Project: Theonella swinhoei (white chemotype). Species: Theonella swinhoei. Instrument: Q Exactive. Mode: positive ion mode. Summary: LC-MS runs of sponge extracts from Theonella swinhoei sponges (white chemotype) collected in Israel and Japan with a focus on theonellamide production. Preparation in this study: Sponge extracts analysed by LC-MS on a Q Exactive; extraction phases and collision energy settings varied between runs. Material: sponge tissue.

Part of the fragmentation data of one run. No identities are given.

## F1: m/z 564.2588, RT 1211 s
DOMINANT | 191.1064
MINOR | 105.0337 192.1096 425.1947
TRACE | 69.0706 357.1325 426.2001

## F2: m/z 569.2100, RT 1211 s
DOMINANT | 569.2136
MINOR | 89.0601 133.0858
TRACE | 92.0990 177.1121 191.1064 371.2268

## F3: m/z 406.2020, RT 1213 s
DOMINANT | 212.1180
MINOR | 213.1213 406.2026
TRACE | 313.1437

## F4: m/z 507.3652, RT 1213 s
DOMINANT | 507.3668
MAJOR | 184.0731
MINOR | 96.9956 195.0992
TRACE | 57.0707 96.8644 104.1074 107.9676 139.9909 229.1070 251.1236 373.4377

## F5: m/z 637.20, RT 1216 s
DOMINANT | 569.2135
MAJOR | 570.2167
MINOR | 603.4614

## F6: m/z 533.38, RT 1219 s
DOMINANT | 533.3801
MINOR | 133.0855 205.1070
TRACE | 89.0603 92.1065 177.1126 311.6742

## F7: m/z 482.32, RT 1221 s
DOMINANT | 89.0602 133.0858 283.1746
MAJOR | 177.1120
MINOR | 284.1779 327.2892
TRACE | 134.0891 195.1225 239.1493

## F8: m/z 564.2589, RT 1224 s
DOMINANT | 191.1065
MAJOR | 425.1944
MINOR | 105.0336 192.1099
TRACE | 69.0707 357.1336 426.1994

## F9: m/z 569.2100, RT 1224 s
DOMINANT | 89.0602 133.0858
MAJOR | 177.1118 371.2266
MINOR | 569.2139
TRACE | 221.1378 283.1743 327.2016

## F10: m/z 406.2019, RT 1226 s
DOMINANT | 212.1179
MINOR | 213.1209 406.2025
TRACE | 313.1445

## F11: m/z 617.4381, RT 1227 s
DOMINANT | 617.4368
MINOR | 92.0994
TRACE | 51.0023 84.0403 89.0766 148.9040 305.1719 307.1870 311.2593 313.2718 359.0974 404.8481

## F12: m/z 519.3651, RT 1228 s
DOMINANT | 519.3653
MINOR | 207.0988 263.1248
TRACE | 54.9758 146.9807 339.1373 456.7937 459.2478

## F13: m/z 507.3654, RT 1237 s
DOMINANT | 507.3652
MAJOR | 184.0731
MINOR | 195.0991 251.1255
TRACE | 61.0726 96.9955 104.1075 135.9373 313.2742 342.8260 423.3314 489.4535

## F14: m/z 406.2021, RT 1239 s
DOMINANT | 212.1180
MINOR | 213.1215 406.2025
TRACE | 313.1442

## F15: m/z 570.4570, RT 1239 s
DOMINANT | 89.0602 133.0858
MAJOR | 177.1117
TRACE | 85.1022 107.9986 114.1191 146.9520 241.0259 371.2263 418.1702 460.4407

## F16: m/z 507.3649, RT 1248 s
DOMINANT | 184.0732
MAJOR | 507.3641
MINOR | 92.1064
TRACE | 59.9827 96.9958 137.9077 407.8090

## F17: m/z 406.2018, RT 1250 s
DOMINANT | 212.1179
MINOR | 213.1214 406.2019
TRACE | 313.1452

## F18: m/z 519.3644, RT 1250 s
DOMINANT | 519.3640
MAJOR | 146.9816
MINOR | 263.1257 313.2724 459.2506
TRACE | 70.0701 81.1125 104.1076 207.0992 274.3006 314.8137 383.2166

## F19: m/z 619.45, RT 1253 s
DOMINANT | 619.4521
TRACE | 89.0602 91.1205 133.0867 141.0872 177.1125 202.0129 205.1068 307.1881 336.7979 386.9333

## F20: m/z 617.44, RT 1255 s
DOMINANT | 617.4370
MINOR | 311.2584
TRACE | 130.1175 139.0833 186.0515 305.1729 307.1876 312.2606 327.2531 361.0983 442.2934 563.4637 615.4220

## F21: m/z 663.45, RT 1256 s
DOMINANT | 607.3907
MAJOR | 551.3278 608.3937 663.4543
MINOR | 552.3309
TRACE | 205.1069

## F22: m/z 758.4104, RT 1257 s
DOMINANT | 191.1064
MAJOR | 405.2266
MINOR | 406.2288
TRACE | 92.0991 105.0337 127.8862 192.1102

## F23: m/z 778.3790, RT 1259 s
DOMINANT | 191.1064
MAJOR | 405.2265
MINOR | 105.0339
TRACE | 92.0999 192.1102 406.2307

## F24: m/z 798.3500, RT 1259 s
DOMINANT | 191.1064
MAJOR | 425.1951
MINOR | 426.1994
TRACE | 192.1098

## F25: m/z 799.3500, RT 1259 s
DOMINANT | 191.1064
MAJOR | 425.1950
MINOR | 192.1098 426.1990

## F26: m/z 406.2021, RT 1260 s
DOMINANT | 212.1178
MINOR | 213.1210 406.2026
TRACE | 313.1441

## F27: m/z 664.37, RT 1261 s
DOMINANT | 607.3896
MAJOR | 551.3279 608.3946
MINOR | 552.3326 609.3966
TRACE | 133.0859 495.2642 551.2495 553.3278

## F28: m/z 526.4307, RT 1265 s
DOMINANT | 89.0602 133.0857
MINOR | 92.0994 177.1120 327.2012
TRACE | 202.8678 239.1493 258.8403 297.2406 336.2816

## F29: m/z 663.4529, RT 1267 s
DOMINANT | 551.3280 607.3907
MAJOR | 73.0292 552.3332 608.3912 663.4512
TRACE | 85.1107 196.1824 227.1127 240.2857 495.2667 502.3554

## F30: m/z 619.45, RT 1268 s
DOMINANT | 619.4521
TRACE | 89.0603 133.0858 196.8147 205.1072 375.0928 520.0126 574.2991

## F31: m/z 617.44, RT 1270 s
DOMINANT | 617.4356
MAJOR | 311.2578
TRACE | 227.8966 268.7595 305.1731 327.2523 408.2715 514.9474

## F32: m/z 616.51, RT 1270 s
DOMINANT | 311.2572
MAJOR | 305.1725 327.2528 563.4654
MINOR | 92.0997 312.2624 564.4711
TRACE | 89.0604 107.9020 120.8404 169.8999 309.2428 354.4014 361.1978 584.9944 593.4995

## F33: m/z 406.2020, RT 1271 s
DOMINANT | 212.1178
MINOR | 213.1207 406.2010
TRACE | 313.1436

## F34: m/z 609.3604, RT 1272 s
DOMINANT | 609.3625
MAJOR | 463.3005
MINOR | 311.2567
TRACE | 53.9767 193.9809 353.1212 409.6571 465.1731

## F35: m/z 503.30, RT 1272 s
DOMINANT | 447.2470
MINOR | 191.0287 327.2897
TRACE | 50.9030 51.9020 57.0768 72.0811 120.9663 214.0591 247.0554 313.2723 348.0725 375.2501 408.9605 429.2387

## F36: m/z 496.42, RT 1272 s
DOMINANT | 184.0731
MINOR | 89.0602 133.0857
TRACE | 104.1075

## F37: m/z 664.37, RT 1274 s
DOMINANT | 607.3893
MAJOR | 551.3280 552.3303 608.3937
MINOR | 495.2653 609.3996
TRACE | 133.0858

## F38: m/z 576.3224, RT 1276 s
DOMINANT | 73.0290
MINOR | 89.0602 133.0858
TRACE | 257.2547

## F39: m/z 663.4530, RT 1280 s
DOMINANT | 551.3278 607.3900
MAJOR | 552.3320 608.3954 663.4536
MINOR | 73.0290 495.2632

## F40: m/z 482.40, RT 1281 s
DOMINANT | 89.0601 133.0858 283.1749
MAJOR | 177.1120 327.2880
MINOR | 92.1060
TRACE | 73.9185 101.0610 284.1785 328.2926 330.2209 346.2511 426.0921 465.3860

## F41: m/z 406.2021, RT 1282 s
DOMINANT | 212.1179
MINOR | 213.1211 406.2029
TRACE | 313.1445

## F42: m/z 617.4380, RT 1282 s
DOMINANT | 617.4367
MINOR | 305.1706 311.2554
TRACE | 92.1069 104.9243 195.9947 202.2305 348.2292 397.6536 491.8238

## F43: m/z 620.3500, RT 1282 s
DOMINANT | 133.0856
MAJOR | 89.0602 311.2194 387.1242
MINOR | 206.2448 528.5562

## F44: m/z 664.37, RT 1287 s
DOMINANT | 607.3895
MAJOR | 551.3275 608.3930
MINOR | 552.3309 609.3962
TRACE | 553.3403

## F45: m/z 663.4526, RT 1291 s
DOMINANT | 551.3272 607.3904
MAJOR | 552.3322 608.3946
MINOR | 73.0289 495.2662 663.4579
TRACE | 92.0988 496.2683

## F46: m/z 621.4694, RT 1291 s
DOMINANT | 621.4677
MAJOR | 73.0290
TRACE | 89.0605 311.2204 322.2740

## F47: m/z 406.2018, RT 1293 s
DOMINANT | 212.1179
MINOR | 213.1211 406.2019
TRACE | 313.1451

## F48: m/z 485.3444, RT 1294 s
DOMINANT | 485.3435
MAJOR | 85.0289
TRACE | 60.0816 125.9080 128.9346 165.8070

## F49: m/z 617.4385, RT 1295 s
DOMINANT | 617.4388
MINOR | 305.1733 311.2586
TRACE | 92.0985 95.0859 129.1445 131.0022 157.0796 248.9731 307.1878 313.2725 317.1604 484.4874

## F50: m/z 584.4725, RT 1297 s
DOMINANT | 89.0601 133.0858
MINOR | 177.1120
TRACE | 300.0211 371.2278 432.9018 483.3569 489.4582

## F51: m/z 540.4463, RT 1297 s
DOMINANT | 89.0602 133.0857
MINOR | 177.1124 327.2000
TRACE | 71.0865 134.0890 239.1503

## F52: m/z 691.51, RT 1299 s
DOMINANT | 549.4871
MAJOR | 550.4903
MINOR | 551.4952
TRACE | 109.1012 237.2205 239.2365

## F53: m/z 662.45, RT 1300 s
DOMINANT | 607.3903
MAJOR | 551.3272
TRACE | 495.2657

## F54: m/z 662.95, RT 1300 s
DOMINANT | 607.3901
MAJOR | 551.3273
MINOR | 552.3321 608.3931
TRACE | 107.0857 495.2664

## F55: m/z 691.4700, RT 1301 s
DOMINANT | 549.4873
MAJOR | 550.4905
MINOR | 551.4916
TRACE | 237.2212 239.2370

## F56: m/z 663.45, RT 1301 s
DOMINANT | 607.3903 663.4531
MAJOR | 551.3266 608.3950
MINOR | 552.3290
TRACE | 495.2658

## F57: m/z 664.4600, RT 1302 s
DOMINANT | 607.3904
MAJOR | 551.3285 552.3325 608.3947 664.4517
MINOR | 609.3985
TRACE | 92.1064 495.2672

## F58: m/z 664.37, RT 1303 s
DOMINANT | 551.3271 607.3895
MAJOR | 552.3325 608.3934
MINOR | 609.3973
TRACE | 495.2657 553.3369

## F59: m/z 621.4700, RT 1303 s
DOMINANT | 621.4707
MINOR | 133.0862
TRACE | 165.1125 311.2175 361.8426 376.3912 574.2077

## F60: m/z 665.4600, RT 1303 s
DOMINANT | 608.3939
MAJOR | 552.3295 609.3961
MINOR | 553.3339 665.4608
TRACE | 496.2651 540.6398 551.3304 607.3850 610.4048

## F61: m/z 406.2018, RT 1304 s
DOMINANT | 212.1179
MINOR | 213.1212 406.2028
TRACE | 195.0913 313.1457

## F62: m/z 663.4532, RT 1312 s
DOMINANT | 551.3275 607.3898
MAJOR | 73.0290 552.3318 608.3931 663.4514
MINOR | 495.2670

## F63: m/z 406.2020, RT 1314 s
DOMINANT | 212.1179
MINOR | 213.1214 406.2023
TRACE | 313.1446

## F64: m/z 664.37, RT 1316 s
DOMINANT | 607.3908
MAJOR | 551.3282 552.3319 608.3936
MINOR | 609.3955
TRACE | 495.2673

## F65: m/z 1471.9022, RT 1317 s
DOMINANT | 1403.9141 1404.9175
MAJOR | 1405.9167
TRACE | 680.8223 715.4224 773.4456 1129.1105 1320.9983

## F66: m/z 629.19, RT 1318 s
DOMINANT | 355.0692
MAJOR | 133.0858 356.0685
MINOR | 89.0601 177.1111 223.0639 299.0612 357.0672 359.0275
TRACE | 91.0575 224.0635 285.0097 301.0606 313.2740 371.1032 372.1018 373.0831 415.2525

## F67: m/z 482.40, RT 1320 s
DOMINANT | 89.0601 133.0857 283.1749
MAJOR | 327.2892
MINOR | 92.1075 177.1121
TRACE | 67.9530 69.0007 82.0667 129.8829 136.9318 144.8277 184.0732 195.1227 284.1784 286.9137 363.0721 398.4386

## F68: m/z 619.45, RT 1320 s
DOMINANT | 619.4516
MINOR | 133.0857
TRACE | 89.0602 224.9714 479.3749

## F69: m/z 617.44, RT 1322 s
DOMINANT | 540.2435 617.4365
MINOR | 541.2458
TRACE | 305.1729

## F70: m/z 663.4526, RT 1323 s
DOMINANT | 551.3281 607.3904
MAJOR | 552.3318 608.3930 663.4525
MINOR | 73.0290
TRACE | 495.2600

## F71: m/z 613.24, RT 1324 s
DOMINANT | 537.2253
MAJOR | 538.2278
MINOR | 133.0856
TRACE | 89.0604 265.1799 313.2742 577.4473

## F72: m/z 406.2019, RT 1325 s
DOMINANT | 212.1179
MINOR | 213.1212 406.2022
TRACE | 313.1436

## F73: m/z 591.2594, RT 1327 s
DOMINANT | 591.2593
MINOR | 531.2382
TRACE | 54.9685 114.9108 118.9929 165.1264 244.0445 457.2010 458.2030 459.2187 532.2410 585.8382

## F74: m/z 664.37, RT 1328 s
DOMINANT | 607.3899
MAJOR | 551.3276 552.3311 608.3937
MINOR | 609.3968
TRACE | 495.2646 553.3320
